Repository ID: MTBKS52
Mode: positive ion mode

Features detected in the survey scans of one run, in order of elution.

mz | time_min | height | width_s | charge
665.651 | 16.05 | 2.8e1 | 5 | -
496.480 | 16.05 | 2.7e1 | 5 | -
652.655 | 16.06 | 4.4e1 | 5 | -
243.881 | 16.06 | 3.6e1 | 5 | -
593.579 | 16.07 | 4.2e1 | 3 | -
522.503 | 16.07 | 4.0e1 | 2 | -
532.474 | 16.07 | 2.5e1 | 9 | -
927.202 | 16.07 | 1.6e1 | 4 | -
740.688 | 16.07 | 1.4e1 | 5 | -
619.589 | 16.07 | 4.1e1 | 7 | -
642.588 | 16.07 | 4.0e1 | 3 | -
182.192 | 16.07 | 3.4e1 | 6 | -
482.452 | 16.07 | 2.9e1 | 5 | -
527.546 | 16.07 | 1.3e1 | 3 | -
140.999 | 16.08 | 3.3e1 | 8 | -
145.952 | 16.08 | 2.0e1 | 5 | -
293.287 | 16.08 | 1.7e1 | 3 | -
124.088 | 16.08 | 1.5e1 | 5 | -
465.330 | 16.08 | 1.3e1 | 3 | -
726.695 | 16.08 | 1.2e1 | 5 | -
692.676 | 16.09 | 3.5e1 | 4 | -
587.522 | 16.09 | 2.3e1 | 8 | -
112.515 | 16.09 | 2.1e1 | 5 | -
716.717 | 16.09 | 2.0e1 | 5 | -
688.672 | 16.10 | 3.7e1 | 5 | -
647.632 | 16.10 | 2.8e1 | 6 | -
659.619 | 16.10 | 2.6e1 | 6 | -
746.740 | 16.10 | 1.8e1 | 5 | -
518.457 | 16.10 | 1.8e1 | 3 | -
616.565 | 16.11 | 5.1e1 | 15 | -
664.667 | 16.11 | 4.9e1 | 11 | -
674.657 | 16.11 | 3.8e1 | 3 | -
243.888 | 16.11 | 3.4e1 | 7 | -
523.498 | 16.11 | 2.5e1 | 6 | -
699.626 | 16.11 | 2.2e1 | 5 | -
654.707 | 16.11 | 1.3e1 | 4 | -
524.517 | 16.12 | 4.7e1 | 4 | -
526.529 | 16.12 | 3.7e1 | 2 | -
586.531 | 16.12 | 3.5e1 | 3 | -
670.618 | 16.12 | 3.2e1 | 14 | -
702.666 | 16.12 | 3.1e1 | 3 | -
490.411 | 16.12 | 1.5e1 | 5 | -
467.428 | 16.12 | 1.2e1 | 5 | -
657.578 | 16.13 | 3.4e1 | 5 | -
523.489 | 16.13 | 2.4e1 | 6 | -
182.967 | 16.13 | 2.4e1 | 5 | -
693.696 | 16.13 | 2.2e1 | 2 | -
714.579 | 16.13 | 1.1e1 | 3 | -
616.580 | 16.13 | 4.2e1 | 5 | -
674.644 | 16.13 | 3.9e1 | 2 | -
534.496 | 16.13 | 3.8e1 | 11 | -
284.292 | 16.13 | 3.2e1 | 7 | -
626.626 | 16.13 | 2.8e1 | 6 | -
632.604 | 16.14 | 5.4e1 | 31 | -
602.559 | 16.14 | 4.1e1 | 5 | -
567.552 | 16.14 | 3.9e1 | 5 | -
571.470 | 16.14 | 2.2e1 | 3 | -
576.535 | 16.15 | 5.3e1 | 12 | -
615.543 | 16.15 | 3.5e1 | 3 | -
575.526 | 16.15 | 3.0e1 | 5 | -
691.659 | 16.15 | 2.6e1 | 6 | -
545.483 | 16.15 | 1.8e1 | 4 | -
748.727 | 16.15 | 1.3e1 | 3 | -
143.959 | 16.16 | 4.7e1 | 4 | -
531.392 | 16.16 | 2.7e1 | 4 | -
384.344 | 16.16 | 2.3e1 | 5 | -
408.356 | 16.16 | 1.9e1 | 5 | -
507.458 | 16.16 | 1.5e1 | 5 | -
497.492 | 16.16 | 1.1e1 | 4 | -
624.628 | 16.17 | 4.9e1 | 6 | -
579.568 | 16.17 | 4.0e1 | 4 | -
146.983 | 16.17 | 3.4e1 | 11 | -
243.884 | 16.17 | 3.0e1 | 4 | -
712.627 | 16.17 | 1.5e1 | 4 | -
694.637 | 16.17 | 1.5e1 | 4 | -
621.602 | 16.18 | 3.9e1 | 8 | -
656.601 | 16.18 | 3.3e1 | 13 | -
560.510 | 16.18 | 2.9e1 | 3 | -
696.632 | 16.18 | 2.6e1 | 3 | -
688.505 | 16.18 | 1.0e1 | 6 | -
664.657 | 16.18 | 4.5e1 | 8 | -
553.538 | 16.18 | 4.4e1 | 3 | -
617.565 | 16.18 | 3.8e1 | 4 | -
619.577 | 16.18 | 3.8e1 | 5 | -
547.485 | 16.18 | 2.9e1 | 4 | -
643.572 | 16.18 | 2.7e1 | 4 | -
537.512 | 16.18 | 2.7e1 | 9 | -
728.667 | 16.18 | 2.7e1 | 4 | -
511.503 | 16.18 | 2.0e1 | 4 | -
615.535 | 16.19 | 3.7e1 | 3 | -
496.485 | 16.19 | 3.3e1 | 9 | -
542.557 | 16.19 | 3.2e1 | 7 | -
631.581 | 16.19 | 3.2e1 | 6 | -
600.518 | 16.19 | 2.7e1 | 6 | -
498.509 | 16.19 | 2.4e1 | 4 | -
145.954 | 16.19 | 2.2e1 | 7 | -
555.566 | 16.19 | 2.1e1 | 7 | -
665.429 | 16.19 | 2.0e1 | 8 | -
273.163 | 16.19 | 1.9e1 | 7 | -
672.631 | 16.20 | 4.2e1 | 3 | -
